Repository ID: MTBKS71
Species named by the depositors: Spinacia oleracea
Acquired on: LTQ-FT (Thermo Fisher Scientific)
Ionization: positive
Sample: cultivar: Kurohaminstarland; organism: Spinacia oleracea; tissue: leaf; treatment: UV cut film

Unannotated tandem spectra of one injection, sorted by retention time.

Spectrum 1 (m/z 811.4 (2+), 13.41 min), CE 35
peak_mz  RelativeIntensity
1223.5  6
1222.5  10
1221.5  12
1166.5  8
1165.4  23
1164.4  26
1066.4  9
1065.4  11
994.3  5
794.0  6
793.2  13
788.5  18
787.7  10
737.0  99
736.3  66
728.1  8
723.4  5
722.6  29
680.9  15
680.1  100
666.5  21
665.8  13

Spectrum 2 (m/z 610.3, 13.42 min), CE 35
peak_mz  RelativeIntensity
592.2  3
578.2  8
577.2  24
449.2  24
448.2  100
437.2  2
436.1  13
434.4  2
398.2  23
397.2  98
369.3  2
368.3  12
366.3  4
365.2  16
348.2  2
336.3  2
236.2  9
224.3  4
195.2  19
192.1  2
174.2  3

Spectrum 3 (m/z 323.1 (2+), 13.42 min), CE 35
peak_mz  RelativeIntensity
570.1  13
517.0  3
516.0  75
499.2  2
498.0  3
441.0  17
396.0  13
388.2  3
387.0  98
372.0  2
339.1  2
315.2  5
314.5  90
291.6  63
287.1  3
285.6  62
276.8  6
258.6  66
130.1  100

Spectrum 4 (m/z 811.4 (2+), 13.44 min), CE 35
peak_mz  RelativeIntensity
1222.5  11
1221.5  6
1166.5  5
1165.5  18
1164.4  12
1066.4  9
1065.4  6
994.4  5
793.7  6
793.1  6
788.9  6
788.1  17
737.4  18
736.7  100
728.6  4
727.6  5
723.6  3
722.7  19
680.9  13
680.1  66
666.5  13
665.7  10

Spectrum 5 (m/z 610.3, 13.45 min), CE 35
peak_mz  RelativeIntensity
592.2  4
591.2  3
578.3  8
577.3  26
449.2  25
448.2  100
436.1  13
434.2  4
413.3  2
404.1  2
398.3  26
397.2  99
380.2  3
368.2  12
366.2  5
365.2  14
348.2  3
236.2  10
224.2  3
195.1  18
192.3  2
174.1  4

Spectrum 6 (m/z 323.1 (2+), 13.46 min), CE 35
peak_mz  RelativeIntensity
570.2  11
516.1  74
513.3  4
498.1  7
441.1  11
413.0  2
396.0  13
387.1  100
372.0  2
314.5  93
308.1  2
307.1  3
306.0  3
304.9  4
294.7  2
291.7  52
287.2  4
285.5  59
276.6  2
258.6  45
257.1  2
130.1  99

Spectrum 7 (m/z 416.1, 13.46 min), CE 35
peak_mz  RelativeIntensity
168.1  100
150.1  78
122.1  2

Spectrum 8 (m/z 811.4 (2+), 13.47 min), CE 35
peak_mz  RelativeIntensity
1222.4  8
1221.4  9
1166.4  5
1165.5  17
1164.4  18
1066.4  7
1065.4  9
994.4  4
794.0  4
793.2  6
788.8  5
788.1  17
737.5  16
736.6  100
728.2  4
727.5  3
723.6  6
722.7  18
680.5  54
679.8  32
666.5  16
665.9  10

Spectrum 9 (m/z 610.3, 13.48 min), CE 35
peak_mz  RelativeIntensity
592.3  3
591.3  3
578.2  7
577.2  24
449.2  23
448.2  99
437.2  2
436.1  15
434.2  3
413.3  2
398.2  23
397.2  100
368.2  13
366.3  4
365.3  13
337.2  2
236.1  8
224.2  3
195.1  18
174.2  3

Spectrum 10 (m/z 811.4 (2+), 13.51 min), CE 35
peak_mz  RelativeIntensity
1222.5  9
1221.6  8
1166.4  4
1165.4  18
1164.4  16
1066.4  7
1065.4  9
793.8  5
793.1  5
788.9  6
788.2  13
737.5  17
736.6  100
728.5  5
727.7  5
722.9  12
722.3  5
680.5  53
679.7  26
666.9  6
666.1  20
308.2  4

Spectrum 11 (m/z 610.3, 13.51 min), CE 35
peak_mz  RelativeIntensity
592.2  2
591.2  2
578.2  10
577.2  19
449.3  28
448.2  100
437.2  2
436.2  12
434.2  2
398.2  30
397.2  99
369.2  2
368.2  10
366.2  5
365.2  14
348.3  2
337.3  3
336.2  2
236.2  10
224.3  2
195.1  18
174.0  3

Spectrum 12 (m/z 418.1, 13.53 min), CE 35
peak_mz  RelativeIntensity
400.1  65
374.2  100
356.2  50
338.2  10
332.2  32
314.1  2
170.1  31
152.2  20
136.2  3
134.2  6

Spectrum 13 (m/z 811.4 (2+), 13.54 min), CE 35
peak_mz  RelativeIntensity
1223.4  4
1222.5  8
1221.5  11
1166.5  4
1165.4  17
1164.4  20
1066.4  6
1065.4  9
994.4  4
793.5  8
788.9  4
788.0  16
737.4  17
736.5  100
728.4  3
727.6  6
723.5  3
722.6  18
680.5  41
679.7  33
666.9  4
666.1  23

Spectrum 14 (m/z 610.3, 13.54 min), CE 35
peak_mz  RelativeIntensity
592.2  4
591.1  3
578.3  10
577.2  25
449.2  24
448.1  100
437.2  3
436.2  12
434.2  3
398.2  26
397.2  100
380.2  2
369.2  3
368.1  12
366.2  6
365.2  14
348.2  2
236.2  9
224.2  3
195.1  19
192.2  3
174.2  3

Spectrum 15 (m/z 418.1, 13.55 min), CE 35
peak_mz  RelativeIntensity
400.1  64
374.2  100
356.1  53
338.2  12
332.3  31
314.3  2
170.2  31
152.1  19
136.1  3
134.2  6

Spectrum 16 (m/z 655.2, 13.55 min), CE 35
peak_mz  RelativeIntensity
637.1  7
580.1  69
562.0  5
526.0  100
508.1  3
505.1  11
487.0  2
484.1  2
451.0  37
433.1  4
409.1  5
376.0  41
355.1  14
350.1  2
348.0  3
334.0  2
298.1  2
280.0  4
265.1  2
241.1  6
231.1  5

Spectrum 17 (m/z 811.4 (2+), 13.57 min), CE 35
peak_mz  RelativeIntensity
1222.5  12
1221.5  16
1166.5  7
1165.5  23
1164.4  29
1066.5  8
1065.4  12
994.3  6
794.0  8
793.1  11
788.6  19
787.8  10
737.0  87
736.3  78
727.6  9
723.0  18
722.3  11
680.9  13
680.1  100
666.9  5
666.1  34
308.1  6

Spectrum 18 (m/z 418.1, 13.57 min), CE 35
peak_mz  RelativeIntensity
400.1  67
382.1  3
374.1  100
356.2  47
338.3  10
332.2  32
170.1  31
152.1  18
136.1  3
134.2  8

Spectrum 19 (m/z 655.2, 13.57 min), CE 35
peak_mz  RelativeIntensity
637.1  8
580.0  68
562.1  5
526.1  100
517.1  3
508.0  4
505.2  13
484.2  2
451.1  40
433.0  5
409.1  7
376.0  40
358.0  3
355.1  12
350.0  2
348.1  4
334.2  2
280.1  4
241.0  6
231.2  5

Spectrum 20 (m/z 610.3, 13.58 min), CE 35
peak_mz  RelativeIntensity
592.3  4
578.3  9
577.2  23
449.2  24
448.2  100
437.3  3
436.0  12
434.2  4
413.3  3
398.2  25
397.2  99
369.3  3
368.1  12
366.2  4
365.2  14
336.2  3
236.2  9
224.2  3
195.2  19
192.2  2
174.1  4

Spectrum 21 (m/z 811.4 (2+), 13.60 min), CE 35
peak_mz  RelativeIntensity
1223.6  4
1222.5  11
1221.5  6
1166.6  5
1165.5  17
1164.5  15
1066.4  10
1065.3  5
994.3  4
794.2  6
793.4  4
788.5  14
737.4  19
736.7  100
728.5  5
727.6  3
722.9  19
680.9  15
680.1  56
667.0  5
666.2  22
308.3  3

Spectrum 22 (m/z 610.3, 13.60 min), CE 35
peak_mz  RelativeIntensity
592.2  3
591.2  2
578.3  10
577.2  24
449.2  25
448.2  100
437.1  2
436.2  12
434.3  3
413.3  2
398.2  23
397.2  100
369.2  3
368.2  12
366.3  6
365.2  15
348.3  3
336.2  3
236.2  9
224.1  3
195.1  18
174.2  4

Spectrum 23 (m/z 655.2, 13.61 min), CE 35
peak_mz  RelativeIntensity
637.1  7
628.6  3
588.0  3
580.2  73
562.1  4
526.0  100
508.0  3
505.0  12
487.1  2
451.0  41
433.0  5
409.2  6
376.0  44
358.0  3
355.2  13
347.9  3
334.1  3
298.2  3
280.0  4
241.1  6
231.1  8
229.3  2

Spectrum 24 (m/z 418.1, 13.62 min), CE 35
peak_mz  RelativeIntensity
400.1  76
396.2  3
382.3  2
374.1  100
356.1  52
338.2  8
332.2  30
314.2  2
170.2  30
152.2  20
136.2  5
134.1  8

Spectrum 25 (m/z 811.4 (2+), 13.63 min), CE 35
peak_mz  RelativeIntensity
1222.5  12
1221.5  12
1166.5  6
1165.5  23
1164.4  19
1066.5  8
1065.4  9
995.5  5
794.0  5
793.2  11
788.8  8
788.1  16
737.9  5
736.9  100
736.3  36
727.8  7
723.5  7
722.7  23
680.9  22
680.1  82
666.9  8
666.1  28

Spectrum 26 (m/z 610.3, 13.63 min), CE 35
peak_mz  RelativeIntensity
592.2  2
591.3  3
578.3  8
577.2  22
449.2  21
448.2  100
437.2  3
436.1  12
434.2  3
413.3  2
398.2  24
397.2  93
369.3  2
368.2  11
366.3  5
365.2  13
348.2  2
236.2  9
224.2  3
195.1  16
192.2  2
174.1  3

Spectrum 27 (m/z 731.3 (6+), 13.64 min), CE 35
peak_mz  RelativeIntensity
1005.1  10
998.6  12
950.2  17
897.7  14
850.1  14
838.6  14
832.6  10
831.9  97
828.3  28
826.2  100
824.6  10
822.9  30
819.2  16
799.3  80
795.7  23
793.7  30
790.1  23
709.6  12
693.5  26
690.5  9
661.5  12
229.2  11

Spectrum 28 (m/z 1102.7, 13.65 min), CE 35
peak_mz  RelativeIntensity
1084.6  41
1044.4  39
971.5  13
893.2  15
892.5  11
746.5  7
745.4  6
666.3  100
665.2  78
648.3  30
647.2  16
608.2  10
607.2  13
537.3  5
504.2  8
487.2  11
486.3  25
485.3  19
391.3  6
357.1  5
340.2  8
339.1  7

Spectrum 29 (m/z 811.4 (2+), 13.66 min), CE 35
peak_mz  RelativeIntensity
1222.4  10
1221.4  12
1166.5  6
1165.5  14
1164.5  23
1066.4  6
1065.4  10
994.4  5
793.6  9
792.8  5
788.5  14
787.8  7
737.4  22
736.5  100
728.4  4
727.6  7
723.5  4
722.7  19
680.5  48
679.8  45
667.1  4
666.1  28

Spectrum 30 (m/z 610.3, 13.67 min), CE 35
peak_mz  RelativeIntensity
592.3  3
591.3  2
578.3  9
577.2  22
449.2  24
448.2  100
437.2  3
436.1  14
434.2  3
398.3  24
397.2  92
380.1  2
369.2  3
368.1  12
366.2  4
365.2  14
348.1  3
336.2  2
236.1  9
224.1  3
195.2  16
174.2  3

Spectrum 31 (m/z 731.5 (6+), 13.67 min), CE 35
peak_mz  RelativeIntensity
999.1  9
998.4  17
991.1  12
983.9  9
950.3  13
943.5  11
904.3  9
831.9  100
828.3  16
826.4  80
823.2  18
822.5  15
799.2  86
795.4  21
793.6  36
790.0  22
772.1  9
754.4  10
709.7  25
693.3  20
688.7  25
661.6  10

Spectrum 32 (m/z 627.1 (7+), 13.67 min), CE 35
peak_mz  RelativeIntensity
799.4  68
798.7  13
795.6  9
793.8  30
790.9  11
790.0  10
783.7  10
771.9  13
740.3  14
698.9  12
693.4  57
692.4  13
690.2  13
688.8  100
685.7  10
666.4  84
662.9  10
661.6  62
658.7  19
608.4  13
594.3  15
229.1  17

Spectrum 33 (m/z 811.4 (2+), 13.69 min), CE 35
peak_mz  RelativeIntensity
1222.5  9
1221.5  10
1166.5  4
1165.5  16
1164.5  19
1066.4  7
1065.4  7
994.4  5
794.0  4
793.1  6
788.5  16
787.7  5
737.4  20
736.6  100
728.1  5
722.7  21
681.0  13
680.1  61
671.4  3
666.9  5
666.1  22
308.3  3

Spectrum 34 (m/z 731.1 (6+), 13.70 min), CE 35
peak_mz  RelativeIntensity
1005.2  14
991.7  10
960.6  9
950.1  12
943.1  9
902.5  9
838.9  16
832.1  100
831.4  9
828.1  28
826.3  79
823.4  11
822.5  26
818.9  10
799.3  66
796.0  10
793.6  36
790.2  16
709.6  17
693.3  17
688.9  19
666.6  9

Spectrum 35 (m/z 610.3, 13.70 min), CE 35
peak_mz  RelativeIntensity
592.2  3
591.3  2
578.2  9
577.2  23
449.2  24
448.2  100
437.2  3
436.2  11
434.2  3
413.2  2
398.3  24
397.2  94
369.2  3
368.3  10
366.3  5
365.3  13
336.2  3
236.1  10
224.1  4
195.1  16
192.2  2
174.1  4

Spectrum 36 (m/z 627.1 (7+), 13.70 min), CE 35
peak_mz  RelativeIntensity
806.2  13
799.3  73
795.6  16
793.5  40
771.8  11
754.9  14
717.8  16
716.5  20
699.0  11
693.4  46
692.6  11
688.8  100
685.9  30
666.3  76
663.3  14
661.6  49
658.9  13
643.3  11
608.2  18
594.5  11
590.6  14
229.2  15

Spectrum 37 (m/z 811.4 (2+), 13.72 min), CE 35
peak_mz  RelativeIntensity
1223.4  4
1222.4  7
1221.5  10
1166.5  5
1165.5  16
1164.4  18
1066.4  6
1065.4  6
995.4  5
793.6  7
789.0  4
788.2  15
737.4  18
736.6  100
727.7  5
723.4  4
722.7  18
680.4  47
679.8  26
671.2  3
666.5  15
665.8  9

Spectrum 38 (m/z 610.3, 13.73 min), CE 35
peak_mz  RelativeIntensity
592.2  3
591.2  2
578.3  10
577.2  21
449.2  25
448.1  100
437.3  2
436.2  14
434.3  4
398.2  26
397.2  96
369.3  3
368.1  10
366.2  5
365.2  13
336.3  3
236.2  11
224.2  3
195.1  17
174.1  3

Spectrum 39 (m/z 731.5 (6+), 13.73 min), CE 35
peak_mz  RelativeIntensity
1005.1  11
998.3  15
991.6  9
984.2  11
980.0  11
950.2  19
904.3  14
838.7  12
831.9  100
828.7  11
828.1  19
826.6  60
826.0  25
822.8  30
819.2  12
799.4  77
798.6  10
795.9  22
793.8  43
789.9  11
693.3  10
688.8  20

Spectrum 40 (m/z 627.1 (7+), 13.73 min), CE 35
peak_mz  RelativeIntensity
838.9  12
799.3  95
795.6  15
794.2  16
793.5  27
790.2  14
771.8  15
717.7  17
699.1  20
693.5  62
692.8  19
688.7  100
685.8  19
666.3  100
663.5  14
661.6  63
658.7  16
608.3  21
594.2  14
590.5  13
573.1  11
229.1  18

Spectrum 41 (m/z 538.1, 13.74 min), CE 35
peak_mz  RelativeIntensity
520.1  13
409.0  52
334.0  100
317.2  9
306.1  21
231.1  14

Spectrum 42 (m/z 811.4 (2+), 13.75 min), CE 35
peak_mz  RelativeIntensity
1222.5  10
1221.5  10
1166.4  4
1165.5  16
1164.4  21
1066.4  7
1065.3  9
994.4  5
793.9  5
793.1  7
788.5  12
787.8  5
737.4  21
736.6  100
727.6  6
723.5  3
722.6  18
680.5  47
679.7  34
666.5  15
665.8  11
308.2  4

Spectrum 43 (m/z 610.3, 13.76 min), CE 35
peak_mz  RelativeIntensity
592.2  3
591.2  2
578.3  8
577.2  23
449.2  22
448.1  98
437.2  3
436.1  13
434.2  3
413.1  3
398.2  23
397.2  100
369.3  2
368.2  12
366.3  4
365.2  15
348.3  2
336.2  2
236.2  10
224.3  3
195.1  18
174.2  2

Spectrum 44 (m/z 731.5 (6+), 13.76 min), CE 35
peak_mz  RelativeIntensity
1005.2  11
998.2  7
990.9  8
964.6  11
950.2  12
923.1  8
873.1  10
838.6  15
831.8  100
828.4  22
826.3  82
822.8  23
799.3  76
795.8  13
793.8  38
789.9  13
709.6  16
698.9  8
693.3  23
688.7  9
666.2  13
229.2  7

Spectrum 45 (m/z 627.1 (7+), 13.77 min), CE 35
peak_mz  RelativeIntensity
838.2  16
799.3  100
795.2  12
793.7  41
771.8  16
768.5  12
754.7  25
722.3  11
699.5  17
693.4  78
692.3  14
689.9  15
688.7  96
685.7  17
666.4  73
661.6  57
658.5  18
608.3  19
594.6  12
590.6  18
573.1  11
229.1  21

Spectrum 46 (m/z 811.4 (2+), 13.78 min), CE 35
peak_mz  RelativeIntensity
1222.5  12
1221.5  13
1166.5  6
1165.4  21
1164.4  28
1066.4  10
1065.4  12
994.3  7
794.1  5
793.1  11
789.0  7
788.1  28
737.0  100
736.2  62
727.6  7
723.0  19
722.3  15
681.0  17
680.1  100
667.0  6
666.1  33
308.2  6

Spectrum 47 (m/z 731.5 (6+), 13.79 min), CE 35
peak_mz  RelativeIntensity
1005.0  7
998.9  15
991.1  6
957.4  7
950.3  13
943.6  7
934.4  6
838.4  8
831.9  100
828.1  7
826.3  62
823.2  11
822.5  18
819.1  7
799.2  55
795.8  11
793.7  32
790.0  7
709.7  10
693.5  17
689.0  6
229.1  7

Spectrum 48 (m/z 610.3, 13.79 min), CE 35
peak_mz  RelativeIntensity
592.2  3
578.4  10
577.2  23
449.2  25
448.1  95
437.1  3
436.2  12
434.2  4
413.2  3
398.2  23
397.2  100
380.2  2
369.2  2
368.3  9
366.3  4
365.3  14
348.1  3
236.1  8
224.0  3
195.1  20
192.1  2
174.2  4

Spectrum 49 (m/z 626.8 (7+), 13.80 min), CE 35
peak_mz  RelativeIntensity
806.1  17
799.6  92
798.9  31
798.0  14
795.5  23
793.9  39
792.9  13
790.1  16
717.9  18
699.0  18
693.4  79
688.8  100
685.9  26
666.3  99
661.7  75
658.6  23
608.3  26
594.6  29
587.3  15
581.7  14
558.5  22
229.2  19

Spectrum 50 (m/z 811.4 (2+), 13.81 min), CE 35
peak_mz  RelativeIntensity
1222.5  8
1221.5  10
1166.4  4
1165.4  16
1164.4  20
1066.4  7
1065.4  11
995.4  3
994.4  6
793.8  4
793.1  6
788.5  11
787.8  8
737.5  18
736.6  100
728.2  6
723.5  4
722.6  20
680.5  38
679.8  36
666.9  4
666.1  23

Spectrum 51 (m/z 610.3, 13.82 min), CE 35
peak_mz  RelativeIntensity
592.3  3
591.4  2
578.3  8
577.2  21
449.2  30
448.2  100
437.1  3
436.2  10
435.5  3
434.2  3
398.2  27
397.2  94
380.1  2
369.3  2
368.1  12
366.2  6
365.2  15
236.2  10
224.1  2
195.1  19
192.1  3
174.2  3

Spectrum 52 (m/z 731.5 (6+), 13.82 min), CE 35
peak_mz  RelativeIntensity
1005.3  7
999.1  8
998.5  10
991.1  12
964.4  16
950.2  14
943.3  10
838.8  19
831.9  100
828.4  22
826.4  83
822.7  27
799.3  81
795.5  11
793.6  29
790.2  12
768.3  7
709.6  7
693.5  13
688.9  16
685.8  9
229.2  8

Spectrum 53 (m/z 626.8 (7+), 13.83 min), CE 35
peak_mz  RelativeIntensity
799.7  27
799.0  73
795.7  25
794.1  17
793.4  26
790.4  14
768.5  19
760.2  14
754.8  13
717.8  14
699.2  14
693.4  53
692.7  13
690.1  12
688.7  100
666.3  77
663.2  14
661.7  56
658.8  17
594.4  12
590.5  13
229.1  19

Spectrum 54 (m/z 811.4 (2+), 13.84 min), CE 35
peak_mz  RelativeIntensity
1223.5  4
1222.5  12
1221.4  14
1166.4  7
1165.5  21
1164.5  30
1066.4  8
1065.3  16
994.3  6
794.0  9
793.1  10
788.4  18
787.8  12
736.9  96
736.2  76
727.6  9
722.6  25
681.0  17
680.0  100
667.1  6
666.0  37
308.2  4

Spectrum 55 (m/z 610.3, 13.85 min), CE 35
peak_mz  RelativeIntensity
592.2  3
591.3  2
578.2  7
577.2  23
449.2  20
448.2  100
437.2  2
436.1  12
434.2  4
398.2  24
397.2  98
369.3  2
368.2  11
366.2  5
365.3  12
348.2  2
336.2  2
236.1  9
224.2  3
195.1  18
192.1  2
174.2  4

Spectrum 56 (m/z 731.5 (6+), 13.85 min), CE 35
peak_mz  RelativeIntensity
1005.1  11
998.9  13
991.1  8
983.9  8
950.6  8
934.1  10
838.6  9
831.8  100
828.3  9
826.5  22
825.9  37
822.7  29
819.3  10
799.2  67
795.6  20
793.7  28
790.0  10
709.7  10
693.1  12
688.7  20
666.4  14
229.2  9

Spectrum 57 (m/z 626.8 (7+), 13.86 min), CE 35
peak_mz  RelativeIntensity
838.2  13
799.3  100
795.7  23
794.1  12
793.4  23
771.8  17
768.4  17
760.6  12
754.7  19
718.0  12
699.0  18
693.3  45
692.5  20
688.8  85
671.2  11
666.2  69
663.2  16
661.7  75
608.3  13
594.4  18
573.1  14
229.3  18

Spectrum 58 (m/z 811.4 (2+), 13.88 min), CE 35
peak_mz  RelativeIntensity
1222.5  7
1221.5  10
1166.5  4
1165.5  14
1164.5  22
1066.4  7
1065.4  8
994.3  5
794.0  5
793.1  5
788.5  10
787.8  8
737.4  15
736.6  100
727.7  6
723.5  4
722.7  17
680.9  11
680.0  69
666.9  3
666.1  22
308.3  4

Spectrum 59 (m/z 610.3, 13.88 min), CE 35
peak_mz  RelativeIntensity
591.2  3
578.3  9
577.2  23
449.2  25
448.2  100
437.2  3
436.1  12
434.4  3
413.2  3
404.2  2
398.2  24
397.2  98
380.3  2
368.2  13
366.2  5
365.2  14
348.4  2
236.2  8
224.2  3
195.1  19
192.2  3
174.2  3

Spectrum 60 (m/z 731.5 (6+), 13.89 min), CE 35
peak_mz  RelativeIntensity
998.6  19
991.4  11
964.3  12
950.3  22
838.7  14
832.0  97
831.4  27
828.2  17
826.4  100
823.5  9
822.8  29
818.2  10
799.3  98
796.1  12
795.5  16
793.6  39
790.3  19
709.5  14
693.7  11
692.9  15
688.8  15
229.2  10

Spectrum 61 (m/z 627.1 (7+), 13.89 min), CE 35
peak_mz  RelativeIntensity
838.2  13
799.3  100
795.7  18
793.7  31
790.5  16
771.8  16
768.5  16
754.5  15
699.1  12
693.5  63
692.6  23
688.8  81
688.1  10
685.8  17
666.3  78
662.8  13
661.6  65
658.5  14
608.3  23
590.5  11
576.2  12
229.1  17

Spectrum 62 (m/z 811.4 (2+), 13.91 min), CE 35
peak_mz  RelativeIntensity
1222.5  11
1221.5  10
1166.5  5
1165.5  15
1164.4  18
1066.4  6
1065.4  10
994.3  4
794.1  3
793.1  11
789.0  4
788.1  14
737.3  18
736.5  100
727.6  5
723.0  12
722.3  7
680.9  11
680.1  74
671.1  4
667.0  5
666.0  23

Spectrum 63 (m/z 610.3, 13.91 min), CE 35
peak_mz  RelativeIntensity
592.3  2
591.3  3
578.2  8
577.2  22
449.2  25
448.2  100
436.2  10
435.6  2
434.2  3
404.4  2
398.2  23
397.2  94
369.3  2
368.2  12
366.2  5
365.2  13
348.2  2
336.2  3
236.2  9
224.1  4
195.1  17
174.1  3
